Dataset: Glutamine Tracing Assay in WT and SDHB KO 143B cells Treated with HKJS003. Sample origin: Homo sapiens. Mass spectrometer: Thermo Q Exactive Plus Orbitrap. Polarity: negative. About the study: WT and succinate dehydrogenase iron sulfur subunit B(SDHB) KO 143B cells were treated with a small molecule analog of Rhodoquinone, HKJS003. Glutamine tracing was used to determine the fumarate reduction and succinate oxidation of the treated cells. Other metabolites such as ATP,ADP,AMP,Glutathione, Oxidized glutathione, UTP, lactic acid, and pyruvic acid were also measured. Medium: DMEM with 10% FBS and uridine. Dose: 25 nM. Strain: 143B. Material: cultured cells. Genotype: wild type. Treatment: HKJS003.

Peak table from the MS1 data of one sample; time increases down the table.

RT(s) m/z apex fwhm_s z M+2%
410 181.063 7.9e4 7 - -
410 296.127 7.8e4 23 - -
410 151.039 7.7e4 7 - -
410 129.038 7.5e4 16 - -
410 153.091 7.1e4 13 - -
410 199.081 6.9e4 11 - -
410 169.086 6.8e4 6 - -
410 285.111 6.8e4 13 - -
410 280.132 6.5e4 4 - -
410 213.149 6.2e4 13 - -
410 284.127 5.7e4 7 - -
410 207.012 5.6e4 7 - -
410 136.039 5.3e4 16 - -
410 238.025 5.3e4 14 - -
410 586.181 1.6e5 11 1 -
410 608.163 7.5e4 10 1 -
412 391.155 2.4e5 13 1 -
412 168.077 1.4e5 20 - -
412 594.211 6.2e4 13 1 -
413 151.061 2.0e5 17 - -
413 235.953 1.4e5 36 - -
413 141.091 1.1e5 55 - -
413 313.931 1.1e5 24 - -
413 283.069 7.5e4 11 - -
413 406.108 7.2e4 13 1 -
413 396.146 6.1e4 23 - -
413 410.162 5.2e4 22 - -
414 126.055 9.1e4 39 - -
416 156.056 3.3e5 17 - -
416 134.071 3.2e5 30 - -
416 204.089 3.0e5 17 - -
416 158.072 3.0e5 17 - -
416 211.073 2.9e5 17 - -
416 237.089 2.7e5 17 - -
416 132.019 2.6e5 17 - -
416 243.100 2.6e5 10 - -
416 169.051 2.5e5 17 - -
416 155.036 2.4e5 30 - -
416 205.073 2.4e5 17 - -
416 115.014 2.3e5 20 - -
416 230.105 2.3e5 17 - -
416 241.084 2.3e5 17 - -
416 182.047 2.3e5 12 - -
416 158.035 2.3e5 29 - -
416 135.067 2.2e5 72 - -
416 229.084 2.1e5 4 1 -
416 172.070 1.9e5 16 - -
416 255.100 1.9e5 5 - -
416 226.073 1.9e5 16 - -
416 212.057 1.8e5 10 - -
416 227.105 1.8e5 7 - -
416 215.093 1.7e5 23 - -
416 203.057 1.7e5 37 - -
416 172.051 1.7e5 16 - -
416 170.046 1.6e5 17 - -
416 223.074 1.6e5 10 - -
416 217.073 1.6e5 22 - -
416 115.029 1.6e5 16 - -
416 123.030 1.6e5 4 - -
416 180.077 1.6e5 19 - -
416 146.046 1.6e5 14 - -
416 158.054 1.6e5 14 - -
416 187.073 1.5e5 16 - -
416 218.068 1.5e5 16 - -
416 230.068 1.5e5 5 - -
416 224.094 1.5e5 17 - -
416 244.084 1.4e5 17 - -
416 149.054 1.4e5 16 - -
416 253.085 1.4e5 5 - -
416 201.089 1.4e5 16 - -
416 251.105 1.4e5 11 1 -
416 147.055 1.3e5 55 - -
416 219.088 1.3e5 23 - -
416 144.019 1.3e5 16 - -
416 220.084 1.3e5 4 - -
416 269.116 1.3e5 10 - -
416 192.077 1.2e5 17 - -
416 119.035 1.2e5 19 - -
416 189.041 1.2e5 16 - -
416 197.058 1.2e5 16 - -
416 264.101 1.2e5 19 - -
416 84.019 1.2e5 23 - -
416 170.072 1.1e5 16 - -
416 97.003 1.1e5 39 - -
416 188.082 1.1e5 14 - -
416 282.111 1.1e5 11 - -
416 141.020 1.1e5 7 - -
416 135.038 1.1e5 17 - -
416 199.098 1.1e5 59 - -
416 100.998 1.0e5 12 - -
416 249.090 1.0e5 10 - -
416 178.073 1.0e5 14 - -
416 215.068 1.0e5 20 - -
416 93.045 9.8e4 22 - -
416 136.014 9.8e4 22 - -
416 164.065 9.7e4 10 - -
416 234.100 9.6e4 7 - -
416 270.111 9.5e4 4 - -
416 231.100 9.4e4 10 - -
416 214.109 9.3e4 9 - -
416 149.082 9.3e4 19 - -
416 126.019 9.2e4 42 - -
416 253.121 9.2e4 23 - -
416 217.084 9.1e4 16 - -
416 271.095 8.8e4 19 - -
416 181.051 8.6e4 22 - -
416 227.094 8.5e4 6 - -
416 151.070 8.4e4 14 - -
416 176.065 8.2e4 13 - -
416 256.085 8.1e4 23 - -
416 124.014 8.1e4 20 - -
416 176.093 8.1e4 7 - -
416 240.100 8.0e4 16 - -
416 254.105 8.0e4 16 - -
416 226.085 8.0e4 17 - -
416 168.041 7.9e4 27 - -
416 216.052 7.8e4 9 - -
416 259.095 7.8e4 17 - -
416 268.096 7.8e4 15 - -
416 257.080 7.6e4 9 - -
416 233.104 7.5e4 4 - -
416 182.056 7.3e4 16 - -
416 215.057 7.2e4 13 - -
416 171.031 7.0e4 6 - -
416 244.120 6.8e4 13 - -
416 241.121 6.7e4 12 - -
416 250.085 6.7e4 9 - -
416 308.127 6.5e4 9 - -
416 245.079 6.4e4 4 - -
416 221.068 6.2e4 4 - -
416 276.101 6.1e4 14 1 -
416 256.121 6.0e4 4 - -
416 83.032 5.9e4 9 - -
416 198.954 5.8e4 7 - -
416 221.104 5.6e4 10 - -
416 233.068 5.6e4 4 - -
416 263.105 5.4e4 17 - -
416 279.100 5.4e4 17 - -
416 305.127 5.3e4 4 - -
416 256.096 5.3e4 9 - -
416 283.131 5.1e4 10 - -
416 232.120 5.1e4 4 - -
416 242.068 6.0e4 10 - -
417 242.041 2.9e5 23 - -
417 115.050 1.3e5 59 - -
417 76.987 1.2e5 10 - -
417 308.013 1.2e5 23 1 -
417 79.029 1.1e5 27 - -
417 127.075 9.2e4 130 - -
417 258.015 8.8e4 20 - -
417 220.046 7.3e4 12 - -
417 260.039 6.2e4 12 - -
419 145.086 7.2e4 59 - -
420 185.046 1.6e5 16 - -
420 173.957 1.4e5 88 - -
420 187.081 1.0e5 17 - -
420 106.048 1.0e5 12 - -
420 174.041 8.9e4 20 - -
420 174.954 8.2e4 20 - -
420 199.133 7.9e4 32 - -
420 231.089 7.8e4 23 - -
420 189.089 7.4e4 7 - -
420 131.061 7.4e4 9 - -
420 199.081 6.6e4 6 - -
420 169.123 5.9e4 10 - -
420 156.066 5.8e4 6 - -
420 88.003 5.7e4 22 - -
420 167.045 5.5e4 7 - -
422 197.083 1.4e5 16 - -
422 123.044 1.3e5 185 - -
422 80.010 1.1e5 19 - -
422 160.070 9.7e4 16 - -
422 141.066 9.3e4 36 - -
422 72.992 9.1e4 20 - -
422 84.027 8.7e4 32 - -
422 123.067 8.3e4 9 - -
422 214.109 7.6e4 9 - -
422 206.046 7.3e4 14 - -
422 159.102 7.2e4 42 - -
422 164.057 7.1e4 20 - -
422 195.067 6.9e4 13 - -
422 169.086 6.6e4 19 - -
422 112.998 6.4e4 26 - -
422 192.089 6.3e4 9 - -
422 152.082 5.2e4 6 - -
423 194.939 1.2e5 19 - -
423 164.115 6.5e4 20 - -
423 139.014 6.4e4 19 - -
425 96.976 1.7e5 166 - -
425 122.967 1.0e5 14 - -
425 220.007 8.4e4 9 - -
425 130.094 6.5e4 20 - -
425 208.062 6.3e4 13 - -
425 165.019 6.2e4 10 - -
425 139.975 5.3e4 9 - -
426 162.959 2.3e5 19 - -
426 228.932 1.3e5 13 - -
426 180.041 6.7e4 6 - -
426 171.031 5.5e4 9 - -
427 83.013 5.9e4 10 - -
427 141.020 5.8e4 6 - -
429 180.957 1.1e5 14 - -
429 97.028 6.3e4 27 - -
429 136.039 6.0e4 9 - -
429 125.071 5.8e4 6 - -
430 242.052 2.3e5 9 - -
430 71.013 2.2e5 17 - -
430 153.016 8.0e4 10 - -
431 323.079 1.3e5 10 - -
432 113.023 2.3e5 20 - -
432 166.012 1.1e5 13 - -
432 131.070 8.5e4 28 - -
432 90.932 7.7e4 20 - -
433 117.020 1.9e5 6 - -
435 164.038 2.6e5 13 - -
435 173.092 1.3e5 16 - -
435 255.822 1.1e5 6 - -
435 94.992 7.1e4 14 - -
435 221.997 6.6e4 6 - -
435 153.091 6.5e4 16 - -
435 165.005 6.2e4 10 - -
435 257.819 1.2e5 5 - -
436 366.109 9.4e4 12 - -
438 119.946 1.1e5 16 - -
438 136.862 6.0e4 6 - -
438 367.106 3.1e5 13 1 2
439 117.020 2.6e5 7 - -
439 169.833 2.1e5 20 - -
439 260.981 1.6e5 10 - -
439 106.036 8.5e4 12 - -
439 140.071 7.7e4 28 - -
439 192.077 6.9e4 6 - -
439 133.065 6.5e4 17 - -
439 214.110 6.4e4 10 - -
439 106.048 6.2e4 9 - -
439 200.173 5.2e4 10 - -
440 258.983 1.7e5 11 - -
440 201.802 1.1e5 7 - -
440 142.050 8.9e4 26 - -
440 170.832 8.6e4 16 - -
440 151.039 6.6e4 13 - -
440 99.044 6.2e4 10 - -
440 195.067 6.0e4 6 - -
442 282.034 2.9e5 9 - -
442 78.918 2.9e5 19 - -
442 305.045 2.5e5 13 1 -
442 378.098 1.6e5 7 1 -
442 303.002 1.4e5 10 - -
442 134.864 1.3e5 33 - -
442 171.831 1.2e5 16 - -
442 137.986 8.0e4 12 - -
442 209.787 8.0e4 6 - -
442 119.043 6.2e4 9 - -
442 310.062 1.7e5 13 - -
443 318.010 1.5e5 9 - -
443 102.055 1.4e5 179 - -
443 360.011 9.6e4 9 - -
445 136.891 2.6e5 29 - -
445 184.927 1.3e5 9 - -
445 143.035 1.2e5 12 - -
445 135.894 1.0e5 16 - -
445 219.088 9.8e4 7 - -
445 155.045 8.5e4 9 - -
445 187.081 8.5e4 10 - -
445 304.999 6.6e4 7 - -
445 130.956 5.6e4 6 - -
445 268.902 7.3e4 20 - -
445 338.966 7.0e4 9 - -
446 200.806 1.5e5 20 - -
446 211.931 1.4e5 20 - -
446 144.865 1.3e5 19 - -
446 136.877 1.0e5 14 - -
446 212.928 8.6e4 7 - -
446 202.803 7.9e4 10 - -
446 304.016 5.2e4 17 - -
448 331.919 2.6e5 14 - -
448 152.883 2.3e5 20 - -
448 159.905 2.0e5 17 - -
448 287.912 1.9e5 16 1 -
448 233.924 1.7e5 15 - -
448 154.946 1.4e5 16 - -
448 138.874 1.1e5 10 - -
448 277.932 9.6e4 14 - -
448 340.963 7.5e4 7 - -
448 338.895 7.4e4 14 - -
448 170.829 6.0e4 6 - -
448 244.167 5.2e4 10 - -
448 440.873 6.5e4 13 - -
449 406.903 2.6e5 13 1 12
449 329.923 2.6e5 14 - -
449 220.049 1.7e5 12 - -
449 156.911 1.4e5 17 - -
449 259.921 1.3e5 12 - -
449 116.003 1.2e5 14 - -
449 180.859 9.9e4 19 - -
449 146.862 9.7e4 16 - -
449 145.061 9.6e4 6 - -
449 199.953 8.8e4 6 - -
449 380.906 8.7e4 13 1 -
449 251.945 8.6e4 9 - -
449 191.019 6.8e4 7 - -
449 245.079 5.7e4 20 - -
449 292.892 8.5e4 13 - -
451 313.909 2.8e5 14 - -
451 311.912 2.7e5 16 - -
451 150.886 2.6e5 20 - -
451 114.030 1.8e5 13 - -
451 198.809 1.3e5 20 - -
451 254.939 1.3e5 13 - -
451 369.128 8.9e4 19 1 -
451 396.866 8.7e4 13 1 -
451 289.909 8.2e4 16 - -
451 383.143 7.6e4 17 - -
451 312.091 7.3e4 13 - -
451 253.942 7.2e4 10 - -
451 390.886 6.9e4 13 - -
451 242.961 6.1e4 7 - -
451 286.772 5.9e4 13 - -
451 419.117 5.7e4 12 - -
451 287.043 5.5e4 13 - -
451 364.023 5.3e4 10 - -
451 248.054 1.6e5 16 - -
451 278.929 5.1e4 13 - -
452 197.957 1.9e5 13 - -
452 133.886 1.8e5 13 - -
452 291.067 1.7e5 12 - -
452 110.898 1.1e5 13 - -
452 370.869 5.3e4 12 - -
453 200.057 3.1e5 16 - -
453 196.062 3.1e5 20 - -
453 174.067 3.0e5 19 - -
453 204.089 3.0e5 19 - -
453 169.097 2.9e5 16 - -
453 203.093 2.9e5 17 - -
453 178.061 2.8e5 20 - -
453 207.068 2.8e5 12 - -
453 252.942 2.8e5 13 - -
453 147.030 2.8e5 17 - -
453 211.073 2.8e5 17 - -
453 151.062 2.7e5 16 - -
453 104.024 2.6e5 17 - -
453 193.073 2.6e5 19 - -
453 158.072 2.5e5 33 - -
453 162.078 2.5e5 17 - -
453 199.073 2.4e5 19 - -
453 243.100 2.4e5 26 - -
453 205.073 2.4e5 17 - -
453 230.105 2.3e5 16 - -
453 78.958 2.3e5 13 - -
453 218.068 2.3e5 6 - -
453 241.084 2.3e5 14 - -
453 137.046 2.2e5 14 - -
453 306.077 2.1e5 13 - -
453 98.035 2.1e5 20 - -
453 199.062 2.1e5 17 - -
453 268.801 2.1e5 18 - -
453 142.040 2.1e5 19 - -
453 239.105 2.1e5 16 - -
453 255.100 2.0e5 19 - -
453 229.084 2.0e5 12 - -
453 177.041 1.9e5 19 - -
453 346.891 1.9e5 10 1 34
453 190.062 1.8e5 14 - -
453 242.105 1.8e5 28 - -
453 226.073 1.8e5 20 - -
453 201.089 1.8e5 26 - -
453 115.029 1.8e5 16 - -
453 188.094 1.8e5 17 - -
453 227.070 1.7e5 6 - -
453 144.869 1.7e5 13 - -
453 217.073 1.7e5 16 - -
453 197.083 1.7e5 17 - -
453 267.100 1.7e5 6 - -
453 146.866 1.7e5 13 - -
453 270.798 1.7e5 17 - -
453 227.105 1.6e5 10 - -
453 176.057 1.6e5 22 - -
453 132.039 1.6e5 17 - -
453 212.057 1.6e5 16 - -
453 232.084 1.6e5 18 - -
453 240.089 1.6e5 21 - -
453 244.084 1.6e5 6 - -
453 420.110 1.6e5 10 - -
453 153.030 1.6e5 17 - -
453 144.019 1.6e5 14 - -
453 364.890 1.5e5 13 - -
453 123.030 1.5e5 17 - -
453 230.068 1.4e5 23 - -
453 217.084 1.4e5 7 - -
453 172.070 1.4e5 17 - -
453 220.084 1.3e5 9 - -
453 246.100 1.3e5 14 - -
453 275.936 1.3e5 14 - -
453 155.045 1.2e5 20 - -
453 257.116 1.2e5 20 - -
453 269.116 1.1e5 20 - -
453 210.842 1.1e5 20 - -
453 231.100 1.1e5 14 - -
453 135.038 1.1e5 7 - -
453 134.054 1.1e5 6 - -
